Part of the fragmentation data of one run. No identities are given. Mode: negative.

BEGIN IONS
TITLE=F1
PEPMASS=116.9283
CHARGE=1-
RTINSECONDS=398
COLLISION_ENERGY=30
99.9256 2
116.9284 100
END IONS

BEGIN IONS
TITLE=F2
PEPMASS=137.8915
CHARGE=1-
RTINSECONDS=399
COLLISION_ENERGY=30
136.8912 4
137.8914 100
138.0190 2
END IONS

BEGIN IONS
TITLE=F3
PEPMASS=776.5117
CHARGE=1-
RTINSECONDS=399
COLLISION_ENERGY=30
160.8418 1
253.2196 1
255.2317 1
327.2359 1
496.2715 1
776.5115 100
END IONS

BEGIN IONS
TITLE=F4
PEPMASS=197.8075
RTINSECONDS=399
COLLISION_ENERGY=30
160.8417 24
162.8387 62
197.8075 100
END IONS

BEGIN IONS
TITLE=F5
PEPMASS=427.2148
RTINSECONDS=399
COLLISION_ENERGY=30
91.0553 4
99.9256 9
100.9334 100
116.9283 5
147.0448 3
164.0714 21
165.0753 4
END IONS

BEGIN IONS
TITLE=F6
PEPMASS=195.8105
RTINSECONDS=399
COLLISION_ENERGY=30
128.0100 10
160.8418 87
195.8105 100
END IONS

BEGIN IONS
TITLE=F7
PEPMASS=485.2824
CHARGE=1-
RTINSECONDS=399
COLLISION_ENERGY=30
53.9211 4
100.9333 5
102.0176 1
116.9283 4
164.0718 1
331.1103 1
485.2812 100
END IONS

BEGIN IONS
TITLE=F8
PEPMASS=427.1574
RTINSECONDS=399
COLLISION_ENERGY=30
58.0297 2
91.0551 9
99.9255 6
100.9334 100
116.9285 3
147.0449 10
164.0713 53
165.0749 7
278.2496 4
290.2481 4
382.3138 3
END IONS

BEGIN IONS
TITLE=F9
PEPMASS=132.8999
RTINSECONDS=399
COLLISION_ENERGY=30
100.9334 22
115.9204 100
116.9203 3
132.9001 25
END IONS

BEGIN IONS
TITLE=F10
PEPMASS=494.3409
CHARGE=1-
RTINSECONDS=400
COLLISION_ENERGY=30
164.0714 4
297.2793 10
426.3003 15
434.2651 3
435.2619 39
436.2625 100
437.2632 4
END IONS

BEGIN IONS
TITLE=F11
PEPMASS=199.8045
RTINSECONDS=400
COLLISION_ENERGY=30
99.9254 8
162.0280 1
162.8387 47
164.8358 39
199.8046 100
END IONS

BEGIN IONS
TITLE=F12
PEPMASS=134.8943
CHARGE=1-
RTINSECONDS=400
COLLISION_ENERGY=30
117.9177 1
134.8943 100
END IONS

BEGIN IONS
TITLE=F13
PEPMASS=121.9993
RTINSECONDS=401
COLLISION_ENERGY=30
41.9985 100
52.9875 6
121.9995 63
END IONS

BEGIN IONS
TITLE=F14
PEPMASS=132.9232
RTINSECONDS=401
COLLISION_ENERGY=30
100.9334 22
115.9204 100
116.9203 3
132.9230 44
END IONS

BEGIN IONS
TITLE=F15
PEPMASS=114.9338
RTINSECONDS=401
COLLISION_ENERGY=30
71.0136 1
83.9319 1
97.9315 2
99.9256 14
114.9338 100
END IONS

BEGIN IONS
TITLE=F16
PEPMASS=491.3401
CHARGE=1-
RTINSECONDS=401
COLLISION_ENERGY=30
164.0714 6
297.2791 10
426.3001 19
434.2624 3
435.2621 39
436.2625 100
437.2626 3
END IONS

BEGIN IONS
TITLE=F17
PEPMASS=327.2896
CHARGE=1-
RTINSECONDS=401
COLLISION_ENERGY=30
281.2843 15
327.2892 100
END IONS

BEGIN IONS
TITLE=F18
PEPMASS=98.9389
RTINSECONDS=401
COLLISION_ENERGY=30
97.9311 1
98.9389 100
END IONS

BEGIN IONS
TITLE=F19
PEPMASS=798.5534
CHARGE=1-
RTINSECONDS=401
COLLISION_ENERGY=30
99.9257 3
116.9282 100
END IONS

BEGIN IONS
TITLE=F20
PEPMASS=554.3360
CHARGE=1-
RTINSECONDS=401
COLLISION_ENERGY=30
61.9882 100
169.9318 4
255.2318 5
267.2307 7
298.2730 7
327.2292 5
361.0298 5
476.4731 5
END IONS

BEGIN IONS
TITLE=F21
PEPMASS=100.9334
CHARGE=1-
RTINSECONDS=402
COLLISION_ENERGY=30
99.9257 1
100.9334 100
END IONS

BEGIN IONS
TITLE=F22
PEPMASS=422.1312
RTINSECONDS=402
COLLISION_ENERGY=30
103.9123 7
118.8995 100
119.9077 5
130.0873 10
135.9025 4
155.9521 3
190.9207 2
205.1607 2
386.1560 7
422.1312 13
END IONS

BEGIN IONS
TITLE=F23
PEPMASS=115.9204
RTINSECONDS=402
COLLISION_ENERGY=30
99.9256 2
115.9204 100
END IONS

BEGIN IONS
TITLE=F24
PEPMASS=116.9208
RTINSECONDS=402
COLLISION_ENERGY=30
99.9255 100
END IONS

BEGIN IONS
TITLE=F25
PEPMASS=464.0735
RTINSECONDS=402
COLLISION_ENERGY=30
96.9600 26
140.0111 3
160.8417 100
196.0373 5
327.2886 5
338.2515 2
405.1617 3
405.2301 51
406.2321 25
419.2475 3
420.2458 2
426.2991 6
427.3761 7
429.1040 4
464.0731 71
END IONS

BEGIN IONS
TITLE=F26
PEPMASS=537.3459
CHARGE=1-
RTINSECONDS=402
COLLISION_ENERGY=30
100.9337 2
433.2618 100
434.2633 7
END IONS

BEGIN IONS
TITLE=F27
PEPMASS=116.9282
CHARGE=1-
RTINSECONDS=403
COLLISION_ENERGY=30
99.9256 2
116.9285 100
END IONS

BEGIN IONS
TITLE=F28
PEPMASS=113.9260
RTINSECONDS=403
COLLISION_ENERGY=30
44.9981 1
97.9312 2
113.9260 100
END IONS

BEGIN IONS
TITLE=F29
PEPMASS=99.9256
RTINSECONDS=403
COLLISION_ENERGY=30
83.9312 2
99.9256 100
END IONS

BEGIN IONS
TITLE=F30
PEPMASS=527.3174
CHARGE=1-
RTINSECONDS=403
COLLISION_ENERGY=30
100.9333 10
116.9283 4
200.8587 4
433.2621 100
434.2621 4
491.2840 2
509.2953 2
END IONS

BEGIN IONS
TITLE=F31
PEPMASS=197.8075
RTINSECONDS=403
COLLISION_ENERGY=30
160.8417 24
162.8388 68
197.8076 100
END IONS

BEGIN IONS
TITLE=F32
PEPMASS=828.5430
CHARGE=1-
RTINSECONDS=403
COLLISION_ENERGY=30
89.0242 6
100.9332 13
101.0244 3
101.9334 3
112.9853 100
113.0240 3
116.9284 4
119.0349 5
144.9234 6
279.2323 15
281.2490 9
305.2460 2
495.3226 3
496.3250 2
534.4828 2
552.5013 3
714.5440 3
828.5431 14
END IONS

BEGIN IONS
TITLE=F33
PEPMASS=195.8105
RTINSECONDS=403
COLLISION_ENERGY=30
128.0099 10
160.8418 84
195.8105 100
END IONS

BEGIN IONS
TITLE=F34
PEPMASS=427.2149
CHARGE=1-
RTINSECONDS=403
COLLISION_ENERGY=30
99.9257 5
100.9334 100
116.9283 3
164.0714 11
347.3677 7
353.3400 2
409.3681 8
END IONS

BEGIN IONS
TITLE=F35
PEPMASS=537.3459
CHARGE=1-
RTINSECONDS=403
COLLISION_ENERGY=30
80.9652 4
100.9334 7
116.9287 4
217.0897 8
281.0528 6
351.2526 6
414.7940 4
433.2606 5
434.2660 25
435.2617 100
482.4353 4
END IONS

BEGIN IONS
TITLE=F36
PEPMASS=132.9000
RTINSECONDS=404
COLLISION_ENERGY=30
100.9334 23
115.9204 100
116.9204 3
132.9002 27
END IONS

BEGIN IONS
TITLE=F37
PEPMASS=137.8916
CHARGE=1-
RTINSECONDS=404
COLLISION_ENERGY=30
55.9265 1
137.8915 100
END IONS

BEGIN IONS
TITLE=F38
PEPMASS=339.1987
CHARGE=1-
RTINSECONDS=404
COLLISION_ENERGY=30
85.9257 1
98.9019 1
163.1123 4
229.7645 1
271.2249 1
339.1963 100
END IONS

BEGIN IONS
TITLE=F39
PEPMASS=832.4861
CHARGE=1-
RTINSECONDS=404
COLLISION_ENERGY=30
99.9256 4
116.9282 100
117.9283 2
281.2480 3
END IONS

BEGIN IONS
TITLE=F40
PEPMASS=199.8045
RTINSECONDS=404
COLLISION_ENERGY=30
46.9088 1
76.0122 1
99.9257 8
104.9755 1
162.8388 52
164.8358 43
199.8045 100
END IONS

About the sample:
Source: Mus musculus
Instrument: Thermo Orbitrap Exploris 120
Material: ileal contents
Strain: C57BL/6J
Dose: 24 mg/kg
Treatment: sodium fluoride (gavage)
Time: 8 weeks
Extract: 80% methanol-water
Project: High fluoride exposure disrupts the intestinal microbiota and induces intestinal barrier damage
